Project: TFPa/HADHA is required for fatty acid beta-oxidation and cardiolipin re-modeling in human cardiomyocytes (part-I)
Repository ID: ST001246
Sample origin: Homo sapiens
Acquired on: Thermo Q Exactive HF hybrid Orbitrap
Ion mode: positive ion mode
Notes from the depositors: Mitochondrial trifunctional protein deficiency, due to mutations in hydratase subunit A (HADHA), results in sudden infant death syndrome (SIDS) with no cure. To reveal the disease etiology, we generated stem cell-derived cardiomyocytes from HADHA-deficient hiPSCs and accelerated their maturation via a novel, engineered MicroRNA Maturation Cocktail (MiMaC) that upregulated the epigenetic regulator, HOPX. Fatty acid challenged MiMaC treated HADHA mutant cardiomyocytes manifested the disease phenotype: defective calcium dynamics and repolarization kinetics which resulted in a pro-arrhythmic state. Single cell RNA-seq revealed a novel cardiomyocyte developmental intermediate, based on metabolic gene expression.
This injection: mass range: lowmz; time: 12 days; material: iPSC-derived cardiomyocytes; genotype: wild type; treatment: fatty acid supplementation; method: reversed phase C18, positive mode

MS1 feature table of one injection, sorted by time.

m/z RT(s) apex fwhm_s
940.8291 601 2.0e5 3
695.5739 602 4.8e5 4
1005.7877 602 4.2e5 7
716.6346 602 4.2e5 4
953.7571 603 1.5e6 5
1000.8326 603 1.3e6 4
1032.8945 603 2.1e5 4
450.3579 603 2.1e5 2
142.9964 604 1.8e5 7
196.1592 604 1.7e5 7
214.0706 604 2.7e5 6
301.1945 604 1.9e5 2
130.1615 604 5.4e5 3
1018.8797 604 2.4e5 7
142.0040 604 2.4e5 15
149.0163 604 2.3e5 3
218.9199 604 1.7e5 4
135.0838 605 5.6e5 3
1044.8953 605 2.1e5 4
979.7727 606 1.3e6 5
279.1452 606 4.0e5 57
821.7427 606 2.9e5 6
682.6714 607 3.6e5 5
213.1910 607 2.6e5 15
1026.8487 608 2.1e5 6
835.7581 608 1.8e5 4
130.1532 608 2.5e5 17
579.2930 609 2.4e5 5
834.7547 609 2.1e5 6
214.9537 609 2.0e5 3
853.8483 610 3.4e5 8
213.2309 610 2.0e5 3
909.7300 610 1.9e5 2
945.7301 611 4.7e5 10
1018.8787 611 2.7e5 3
368.2701 611 2.2e5 11
860.7702 611 2.2e5 6
716.6346 611 2.1e5 4
279.1522 611 6.1e5 10
419.3157 611 2.1e5 3
1032.8952 611 1.9e5 3
966.8457 611 1.7e5 3
971.7436 612 2.9e5 5
149.0304 612 2.5e5 13
1008.8952 612 7.8e5 9
1034.9104 612 5.7e5 5
1006.8782 612 2.0e5 5
929.8356 612 1.8e5 3
947.7337 612 1.7e5 2
1052.8629 612 1.7e5 3
1020.8949 613 9.0e5 5
957.8657 613 6.8e5 4
893.6996 613 3.7e5 4
279.1771 613 3.2e5 13
480.3956 613 2.7e5 5
415.2117 613 1.9e5 2
980.8622 613 3.0e5 9
1010.9018 613 2.4e5 6
1014.7326 613 1.8e5 3
130.1641 614 3.4e5 7
218.0845 614 2.0e5 4
942.8486 614 1.5e6 4
956.8614 614 9.1e5 5
928.8228 614 5.1e5 6
954.8435 614 4.7e5 6
218.1885 614 2.7e5 4
577.5193 614 2.5e5 3
987.7149 614 2.2e5 3
914.8131 614 2.0e5 4
190.0499 614 2.0e5 4
218.1950 614 1.7e5 5
231.4473 614 1.7e5 8
218.4397 614 1.7e5 4
994.8797 614 1.4e6 9
982.8794 614 1.3e6 5
931.7620 614 1.1e6 10
919.7153 614 5.5e5 5
224.6922 614 4.3e5 5
961.6995 614 3.1e5 3
886.7859 614 2.6e5 3
224.6991 614 2.6e5 5
231.1961 614 2.5e5 8
224.9433 614 2.4e5 5
940.8303 614 2.3e5 4
160.0228 615 5.2e5 23
233.1122 615 4.3e5 17
142.0040 615 2.3e5 5
214.1486 615 1.7e5 6
214.0800 616 1.3e6 28
130.1613 616 6.4e5 12
1026.8471 616 2.1e5 3
152.0473 616 1.9e5 3
132.1382 616 8.2e5 11
279.1522 616 7.1e5 3
866.8174 616 6.5e5 4
671.5743 616 6.1e5 3
1009.8987 616 5.8e5 11
279.1410 616 4.3e5 146
880.8311 616 3.9e5 3
149.0164 616 2.8e5 14
